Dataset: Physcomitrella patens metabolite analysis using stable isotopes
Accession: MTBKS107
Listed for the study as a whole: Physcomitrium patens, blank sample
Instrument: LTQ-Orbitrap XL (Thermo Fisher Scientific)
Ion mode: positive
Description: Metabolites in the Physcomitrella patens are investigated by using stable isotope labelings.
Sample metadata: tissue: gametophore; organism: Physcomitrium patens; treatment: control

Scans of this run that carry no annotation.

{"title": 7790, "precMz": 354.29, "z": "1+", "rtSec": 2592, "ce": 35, "peakList": {"103.05": 64,"174.33": 11,"174.99": 100,"176.08": 6,"267.00": 61,"284.94": 10,"295.23": 4,"312.66": 4,"313.60": 26,"331.12": 7,"335.21": 13,"336.21": 15,"336.97": 55,"338.07": 6}}

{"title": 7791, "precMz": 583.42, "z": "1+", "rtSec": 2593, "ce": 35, "peakList": {"221.10": 15,"359.32": 4,"377.19": 6,"399.27": 4,"425.33": 7,"443.34": 4,"477.32": 5,"491.43": 100,"497.40": 7,"547.42": 5,"565.40": 45}}

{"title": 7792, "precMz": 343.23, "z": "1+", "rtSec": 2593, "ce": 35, "peakList": {"109.03": 5,"135.08": 7,"145.22": 16,"151.07": 7,"163.12": 15,"165.09": 7,"197.21": 6,"203.09": 7,"207.20": 6,"209.18": 13,"221.21": 71,"237.20": 6,"245.29": 5,"263.25": 27,"265.14": 5,"269.15": 9,"286.23": 6,"287.14": 15,"297.33": 5,"307.25": 13,"324.63": 12,"325.29": 100}}

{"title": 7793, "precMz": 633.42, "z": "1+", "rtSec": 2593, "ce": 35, "peakList": {"184.19": 7,"203.05": 5,"221.11": 10,"285.50": 5,"286.24": 12,"299.20": 5,"363.42": 5,"391.36": 8,"407.26": 6,"409.38": 6,"435.32": 6,"456.67": 5,"541.61": 5,"597.39": 16,"614.79": 12,"615.42": 100,"616.49": 5}}

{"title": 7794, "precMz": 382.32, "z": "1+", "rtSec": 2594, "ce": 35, "peakList": {"170.29": 9,"174.92": 100,"214.28": 9,"264.29": 9,"283.56": 17,"296.16": 12,"300.41": 8,"302.25": 10,"308.28": 8,"319.79": 11,"324.23": 11,"325.32": 11,"336.22": 13,"337.30": 9,"341.25": 8,"346.94": 7,"351.22": 11,"354.33": 9,"364.14": 84,"365.25": 14,"373.30": 29,"382.49": 49}}

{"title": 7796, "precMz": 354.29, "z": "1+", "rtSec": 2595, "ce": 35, "peakList": {"103.03": 72,"174.35": 25,"174.98": 100,"175.92": 8,"267.05": 56,"284.92": 8,"313.22": 12,"314.05": 8,"331.02": 6,"335.25": 11,"336.12": 13,"336.92": 48,"337.96": 6,"339.10": 4}}

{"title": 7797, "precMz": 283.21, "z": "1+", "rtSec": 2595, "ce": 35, "peakList": {"121.12": 15,"145.10": 15,"157.15": 9,"159.06": 14,"161.12": 16,"171.10": 10,"173.24": 18,"175.13": 15,"185.18": 9,"187.14": 15,"199.24": 10,"209.29": 13,"213.15": 14,"223.29": 13,"225.15": 16,"227.21": 20,"241.33": 14,"247.24": 10,"255.32": 34,"265.18": 100,"267.03": 29,"268.18": 10}}

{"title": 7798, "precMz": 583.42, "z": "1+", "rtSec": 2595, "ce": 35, "peakList": {"184.14": 5,"221.14": 9,"377.25": 6,"425.35": 10,"477.49": 5,"491.36": 100,"497.38": 11,"509.38": 4,"547.09": 5,"565.34": 42}}

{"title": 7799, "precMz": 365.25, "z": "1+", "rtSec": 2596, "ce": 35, "peakList": {"173.08": 6,"191.14": 10,"197.19": 5,"209.31": 6,"211.06": 5,"223.12": 5,"225.21": 6,"237.19": 5,"249.22": 5,"251.31": 6,"253.28": 6,"263.20": 12,"265.34": 6,"269.11": 6,"273.28": 7,"277.11": 6,"281.13": 6,"291.12": 10,"309.08": 7,"329.30": 13,"337.29": 19,"347.24": 100}}

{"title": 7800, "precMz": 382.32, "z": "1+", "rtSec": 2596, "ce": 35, "peakList": {"167.14": 8,"174.74": 80,"203.28": 9,"209.30": 8,"214.20": 8,"228.32": 11,"230.34": 7,"296.68": 8,"297.95": 15,"302.17": 28,"307.97": 9,"323.93": 10,"336.06": 9,"336.82": 15,"339.40": 7,"341.25": 18,"346.32": 10,"364.28": 100,"365.28": 16,"372.50": 7,"373.44": 15,"382.37": 24}}

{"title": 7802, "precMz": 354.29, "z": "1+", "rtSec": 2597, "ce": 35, "peakList": {"103.10": 67,"174.28": 16,"174.93": 100,"176.01": 9,"266.99": 64,"284.92": 8,"295.11": 5,"313.25": 20,"314.04": 6,"331.04": 8,"335.24": 11,"336.56": 34,"337.17": 20,"338.02": 8,"339.21": 4}}

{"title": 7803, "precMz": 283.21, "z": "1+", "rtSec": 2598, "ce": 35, "peakList": {"121.08": 13,"145.18": 12,"147.12": 7,"157.12": 8,"159.18": 12,"161.16": 18,"171.23": 13,"173.16": 17,"175.13": 10,"185.15": 9,"187.25": 16,"194.97": 7,"199.14": 13,"209.14": 15,"213.32": 11,"223.19": 10,"225.20": 11,"227.24": 15,"241.35": 11,"255.27": 36,"265.23": 100,"267.10": 23}}

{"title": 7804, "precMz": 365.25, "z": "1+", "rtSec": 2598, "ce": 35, "peakList": {"173.18": 6,"191.11": 11,"209.11": 5,"211.21": 5,"225.23": 10,"239.21": 6,"249.23": 5,"253.27": 7,"263.18": 13,"265.27": 6,"267.24": 7,"269.32": 6,"277.31": 6,"281.11": 9,"291.20": 11,"305.33": 5,"307.34": 5,"309.26": 8,"319.33": 8,"329.27": 8,"337.40": 17,"347.24": 100}}

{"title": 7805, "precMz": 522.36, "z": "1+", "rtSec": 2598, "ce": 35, "peakList": {"184.09": 27,"504.38": 100}}

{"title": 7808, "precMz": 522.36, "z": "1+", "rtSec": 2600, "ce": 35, "peakList": {"184.09": 31,"503.18": 6,"504.38": 100,"505.36": 28}}

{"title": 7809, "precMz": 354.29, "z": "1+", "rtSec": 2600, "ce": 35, "peakList": {"103.02": 51,"174.94": 100,"267.02": 11,"313.10": 25,"331.14": 9,"336.14": 17,"336.98": 24,"338.16": 6}}

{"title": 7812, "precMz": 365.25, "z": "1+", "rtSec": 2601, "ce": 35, "peakList": {"173.21": 5,"183.16": 4,"191.06": 7,"197.14": 5,"209.20": 5,"225.13": 4,"239.25": 6,"251.27": 6,"253.24": 5,"263.19": 9,"265.26": 7,"267.27": 6,"269.12": 6,"273.26": 9,"277.33": 7,"281.18": 7,"291.20": 10,"309.19": 6,"319.33": 6,"329.42": 12,"337.20": 13,"347.23": 100}}

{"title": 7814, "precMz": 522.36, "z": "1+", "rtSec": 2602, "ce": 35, "peakList": {"184.13": 32,"504.32": 100,"505.41": 25}}

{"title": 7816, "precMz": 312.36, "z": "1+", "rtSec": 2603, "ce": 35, "peakList": {"276.14": 1,"284.29": 1,"294.28": 8,"294.92": 1,"312.42": 100}}

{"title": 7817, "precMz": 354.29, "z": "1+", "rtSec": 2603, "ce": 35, "peakList": {"103.07": 74,"174.50": 53,"175.11": 100,"267.10": 96,"285.01": 14,"294.19": 6,"295.24": 12,"313.19": 83,"327.06": 5,"330.59": 7,"331.20": 20,"336.13": 33,"336.73": 50,"338.11": 21,"354.21": 5}}

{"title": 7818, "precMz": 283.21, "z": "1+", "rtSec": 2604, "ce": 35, "peakList": {"121.08": 6,"135.17": 7,"145.08": 7,"157.10": 5,"159.13": 7,"161.23": 10,"171.14": 10,"173.17": 15,"175.18": 9,"185.13": 8,"187.27": 9,"199.19": 12,"209.16": 18,"213.27": 11,"223.12": 10,"225.17": 11,"227.16": 17,"237.26": 5,"241.25": 9,"255.24": 22,"265.17": 100,"267.03": 16}}

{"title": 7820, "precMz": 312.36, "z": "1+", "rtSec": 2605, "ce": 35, "peakList": {"128.98": 1,"211.13": 2,"275.20": 1,"293.28": 28,"294.36": 7,"295.20": 2,"312.43": 100}}

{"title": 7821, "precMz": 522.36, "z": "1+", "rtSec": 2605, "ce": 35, "peakList": {"184.09": 29,"503.80": 8,"504.41": 100}}

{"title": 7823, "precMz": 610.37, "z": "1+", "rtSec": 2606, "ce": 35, "peakList": {"184.09": 100}}

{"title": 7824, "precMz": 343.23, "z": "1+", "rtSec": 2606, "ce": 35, "peakList": {"109.05": 6,"135.05": 9,"145.12": 18,"147.12": 6,"151.04": 8,"161.06": 8,"163.10": 26,"165.09": 10,"173.16": 6,"197.28": 6,"203.15": 10,"207.24": 8,"209.21": 20,"221.14": 100,"223.20": 8,"245.25": 6,"263.15": 49,"269.17": 13,"286.18": 9,"287.22": 21,"307.28": 13,"325.27": 85}}

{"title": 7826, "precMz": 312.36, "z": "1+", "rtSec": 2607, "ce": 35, "peakList": {"129.07": 2,"149.18": 1,"211.25": 2,"252.97": 1,"256.94": 1,"293.22": 22,"294.26": 6,"295.26": 2,"312.45": 100}}

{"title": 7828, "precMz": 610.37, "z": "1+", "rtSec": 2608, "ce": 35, "peakList": {"184.08": 100}}

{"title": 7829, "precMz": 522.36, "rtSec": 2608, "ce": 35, "peakList": {"184.08": 25,"504.34": 100}}

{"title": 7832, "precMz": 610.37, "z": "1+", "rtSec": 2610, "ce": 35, "peakList": {"184.04": 100,"185.15": 4,"591.34": 5}}

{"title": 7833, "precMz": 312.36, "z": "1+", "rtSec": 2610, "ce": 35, "peakList": {"114.04": 1,"130.03": 1,"150.03": 1,"240.17": 1,"276.23": 1,"284.15": 1,"294.21": 6,"303.23": 1,"312.44": 100}}

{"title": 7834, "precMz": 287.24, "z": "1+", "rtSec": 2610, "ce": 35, "peakList": {"149.18": 5,"175.19": 15,"187.18": 6,"199.19": 7,"201.16": 5,"203.18": 5,"213.28": 9,"215.16": 4,"229.33": 5,"231.14": 5,"259.31": 5,"269.21": 100}}

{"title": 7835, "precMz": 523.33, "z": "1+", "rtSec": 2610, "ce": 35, "peakList": {"171.20": 5,"184.12": 32,"185.16": 9,"189.23": 5,"199.16": 6,"201.31": 5,"203.15": 12,"213.23": 6,"227.18": 4,"267.27": 5,"269.36": 30,"285.28": 5,"287.27": 18,"311.18": 5,"361.31": 31,"377.42": 6,"395.24": 4,"431.29": 7,"469.30": 15,"487.33": 13,"504.33": 100,"505.36": 60}}

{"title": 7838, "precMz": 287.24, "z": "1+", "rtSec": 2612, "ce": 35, "peakList": {"149.08": 5,"161.08": 5,"175.10": 16,"187.20": 6,"199.17": 7,"201.15": 6,"213.18": 6,"229.26": 5,"231.18": 5,"269.26": 100,"270.35": 16}}

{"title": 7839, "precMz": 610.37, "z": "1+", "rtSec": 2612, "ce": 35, "peakList": {"184.10": 100}}

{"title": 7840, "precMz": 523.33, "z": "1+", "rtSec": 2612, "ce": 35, "peakList": {"171.19": 7,"183.32": 6,"184.09": 32,"185.09": 10,"199.24": 8,"201.21": 8,"203.19": 17,"227.16": 6,"267.26": 6,"269.37": 43,"285.31": 8,"287.28": 24,"311.37": 6,"359.40": 7,"361.27": 40,"377.32": 9,"395.24": 9,"431.47": 9,"469.31": 19,"487.31": 21,"504.37": 100,"505.34": 67}}

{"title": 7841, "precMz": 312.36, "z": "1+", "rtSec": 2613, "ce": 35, "peakList": {"101.12": 1,"111.13": 1,"113.94": 1,"129.07": 1,"130.13": 1,"168.19": 1,"173.92": 1,"191.20": 1,"194.03": 1,"241.99": 1,"253.07": 1,"254.95": 1,"265.79": 1,"267.08": 1,"270.18": 1,"271.12": 1,"276.22": 1,"277.30": 1,"284.16": 1,"285.36": 1,"294.22": 3,"312.44": 100}}

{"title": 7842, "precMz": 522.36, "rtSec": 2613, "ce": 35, "peakList": {"184.04": 30,"504.35": 100}}

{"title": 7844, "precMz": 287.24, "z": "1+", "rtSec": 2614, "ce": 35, "peakList": {"149.20": 5,"161.14": 4,"175.16": 16,"187.20": 8,"199.20": 6,"201.22": 6,"203.20": 4,"213.21": 9,"215.29": 4,"229.23": 4,"231.09": 6,"259.33": 5,"269.27": 100,"270.32": 14}}

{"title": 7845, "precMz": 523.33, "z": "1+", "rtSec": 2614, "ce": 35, "peakList": {"171.09": 7,"184.09": 34,"185.14": 8,"199.22": 6,"201.15": 9,"203.21": 16,"213.22": 7,"259.21": 5,"267.21": 7,"269.26": 44,"281.19": 5,"285.24": 10,"287.28": 23,"361.35": 37,"377.39": 10,"395.31": 8,"413.40": 7,"431.24": 8,"469.31": 14,"487.32": 21,"504.36": 100,"505.42": 66}}

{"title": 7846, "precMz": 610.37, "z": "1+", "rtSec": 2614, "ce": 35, "peakList": {"184.14": 100,"592.22": 4}}

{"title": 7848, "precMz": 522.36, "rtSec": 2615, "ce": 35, "peakList": {"184.20": 30,"504.35": 100}}

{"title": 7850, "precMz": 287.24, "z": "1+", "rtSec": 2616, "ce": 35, "peakList": {"149.12": 6,"161.17": 5,"175.11": 16,"187.19": 9,"199.20": 7,"201.20": 7,"203.19": 4,"213.20": 6,"215.25": 4,"231.27": 6,"259.19": 6,"269.23": 100,"270.24": 16}}

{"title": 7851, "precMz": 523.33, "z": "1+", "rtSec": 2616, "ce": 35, "peakList": {"171.15": 10,"184.16": 36,"185.22": 10,"199.22": 8,"201.08": 10,"203.27": 19,"213.21": 7,"241.17": 6,"269.32": 49,"285.29": 11,"287.28": 26,"329.31": 6,"359.37": 8,"361.27": 48,"377.23": 10,"395.30": 9,"413.30": 9,"431.38": 12,"469.40": 22,"487.35": 24,"504.36": 100,"505.44": 79}}

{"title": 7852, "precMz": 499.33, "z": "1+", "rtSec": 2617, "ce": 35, "peakList": {"201.14": 4,"245.36": 12,"263.27": 17,"305.31": 8,"317.27": 6,"329.29": 7,"335.37": 9,"337.31": 100,"347.40": 6,"353.31": 17,"365.23": 7,"371.36": 23,"379.38": 6,"389.36": 12,"407.27": 14,"421.45": 6,"427.43": 7,"433.27": 4,"445.36": 45,"463.42": 39,"480.57": 5,"481.24": 54}}

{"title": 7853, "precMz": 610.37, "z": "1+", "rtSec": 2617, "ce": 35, "peakList": {"184.05": 100}}

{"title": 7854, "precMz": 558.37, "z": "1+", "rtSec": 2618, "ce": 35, "peakList": {"287.31": 5,"370.18": 4,"378.85": 11,"379.46": 17,"476.77": 11,"495.23": 5,"523.25": 100,"539.65": 7,"540.29": 47,"541.06": 28}}

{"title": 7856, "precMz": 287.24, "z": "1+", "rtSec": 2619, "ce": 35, "peakList": {"149.13": 5,"161.19": 6,"173.16": 5,"175.12": 16,"187.11": 7,"199.15": 7,"201.20": 5,"213.17": 8,"215.19": 4,"229.16": 5,"231.23": 5,"259.24": 6,"269.27": 100,"270.29": 14}}

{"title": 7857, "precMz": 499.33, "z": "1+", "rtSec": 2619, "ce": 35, "peakList": {"245.28": 12,"263.23": 16,"305.28": 7,"317.38": 6,"325.16": 5,"329.32": 8,"335.35": 6,"337.30": 100,"343.36": 5,"347.21": 7,"353.27": 18,"365.24": 5,"371.26": 25,"379.34": 5,"389.35": 11,"391.35": 5,"407.24": 13,"421.26": 5,"427.24": 8,"445.30": 43,"463.37": 37,"481.24": 55}}

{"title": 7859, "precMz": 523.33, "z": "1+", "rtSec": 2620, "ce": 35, "peakList": {"171.04": 6,"184.08": 30,"185.20": 8,"189.30": 6,"199.19": 6,"203.27": 14,"213.19": 6,"267.25": 5,"269.27": 30,"285.33": 7,"287.26": 17,"293.19": 4,"307.30": 5,"359.26": 4,"361.27": 32,"377.28": 7,"395.34": 8,"431.36": 8,"469.47": 13,"487.38": 16,"504.43": 100,"505.37": 66}}

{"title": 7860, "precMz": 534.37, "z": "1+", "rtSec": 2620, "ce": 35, "peakList": {"263.26": 6,"337.30": 11,"339.34": 14,"354.51": 8,"355.16": 62,"442.37": 6,"460.51": 6,"499.20": 100,"516.17": 43,"516.94": 26}}

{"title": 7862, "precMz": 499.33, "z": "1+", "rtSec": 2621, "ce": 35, "peakList": {"245.23": 14,"263.30": 22,"287.28": 5,"305.27": 10,"317.33": 7,"329.33": 8,"335.29": 9,"337.24": 100,"338.30": 16,"347.27": 7,"353.28": 16,"371.35": 24,"389.35": 11,"407.24": 13,"421.40": 6,"427.27": 9,"445.27": 51,"446.42": 10,"463.32": 42,"464.28": 7,"481.14": 76,"482.36": 9}}

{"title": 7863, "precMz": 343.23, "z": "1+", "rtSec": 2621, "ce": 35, "peakList": {"133.15": 6,"135.04": 11,"145.09": 20,"151.05": 8,"161.14": 7,"163.21": 26,"165.07": 11,"173.16": 7,"203.25": 14,"207.10": 8,"209.16": 20,"221.21": 100,"237.20": 7,"243.25": 7,"251.16": 8,"263.16": 51,"269.19": 15,"279.21": 6,"286.29": 13,"287.29": 23,"307.30": 16,"325.25": 70}}

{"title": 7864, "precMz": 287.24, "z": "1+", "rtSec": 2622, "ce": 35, "peakList": {"149.17": 5,"175.13": 16,"187.27": 7,"199.20": 7,"201.17": 5,"213.22": 9,"215.24": 4,"229.28": 5,"231.26": 5,"259.19": 5,"269.20": 100}}

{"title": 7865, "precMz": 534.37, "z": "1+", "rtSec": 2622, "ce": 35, "peakList": {"245.28": 5,"337.34": 13,"339.30": 30,"355.02": 97,"442.44": 5,"460.24": 7,"498.78": 10,"499.41": 100,"503.76": 4,"515.50": 6,"516.18": 35,"516.83": 41,"525.41": 5}}

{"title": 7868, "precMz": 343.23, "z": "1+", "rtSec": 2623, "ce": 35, "peakList": {"135.07": 10,"145.16": 22,"151.13": 10,"163.11": 28,"165.10": 13,"203.27": 18,"207.14": 8,"209.20": 20,"221.16": 100,"222.16": 10,"223.24": 10,"233.20": 8,"251.07": 10,"263.14": 52,"264.14": 8,"269.18": 15,"286.16": 10,"287.17": 24,"307.22": 18,"324.52": 10,"325.21": 72,"326.29": 9}}

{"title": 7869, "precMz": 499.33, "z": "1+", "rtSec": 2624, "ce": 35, "peakList": {"245.20": 14,"263.17": 14,"305.35": 7,"317.30": 7,"319.31": 5,"329.33": 6,"335.39": 6,"337.25": 100,"343.33": 6,"347.26": 5,"353.34": 15,"365.25": 7,"371.37": 23,"379.27": 5,"389.31": 11,"407.21": 13,"421.55": 4,"427.42": 8,"433.33": 5,"445.24": 41,"463.32": 43,"481.23": 69}}

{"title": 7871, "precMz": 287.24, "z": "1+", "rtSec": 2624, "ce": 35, "peakList": {"149.21": 6,"161.16": 6,"175.21": 17,"187.22": 8,"199.18": 7,"201.21": 5,"203.31": 4,"213.24": 8,"215.16": 5,"229.30": 6,"231.19": 6,"241.26": 5,"245.25": 4,"259.35": 6,"269.21": 100}}

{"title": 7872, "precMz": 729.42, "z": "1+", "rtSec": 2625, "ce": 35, "peakList": {"293.10": 5,"375.41": 6,"431.11": 7,"453.36": 6,"457.35": 5,"493.38": 6,"534.31": 5,"549.28": 53,"557.70": 7,"565.58": 10,"567.37": 100,"584.18": 17,"589.54": 5,"625.40": 5,"629.01": 7,"666.59": 5,"683.30": 7,"696.79": 5,"699.03": 5,"710.42": 21,"711.43": 30,"719.81": 9}}

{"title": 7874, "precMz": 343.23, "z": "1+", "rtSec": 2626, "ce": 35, "peakList": {"135.09": 10,"145.13": 20,"151.16": 8,"163.11": 29,"165.07": 12,"181.13": 8,"203.24": 12,"207.24": 10,"209.24": 21,"221.14": 100,"222.18": 12,"251.21": 8,"263.18": 49,"264.30": 10,"269.19": 14,"287.19": 25,"297.06": 8,"299.37": 7,"307.26": 19,"324.53": 8,"325.24": 71,"326.29": 14}}

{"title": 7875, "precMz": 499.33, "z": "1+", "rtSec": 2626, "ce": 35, "peakList": {"245.30": 13,"261.15": 5,"263.28": 16,"305.36": 5,"311.31": 5,"329.37": 5,"335.30": 9,"337.31": 100,"347.35": 5,"353.25": 19,"365.34": 5,"371.37": 23,"379.33": 5,"389.38": 13,"407.26": 13,"421.41": 5,"427.27": 7,"433.20": 5,"445.25": 56,"463.42": 39,"480.60": 8,"481.27": 70}}
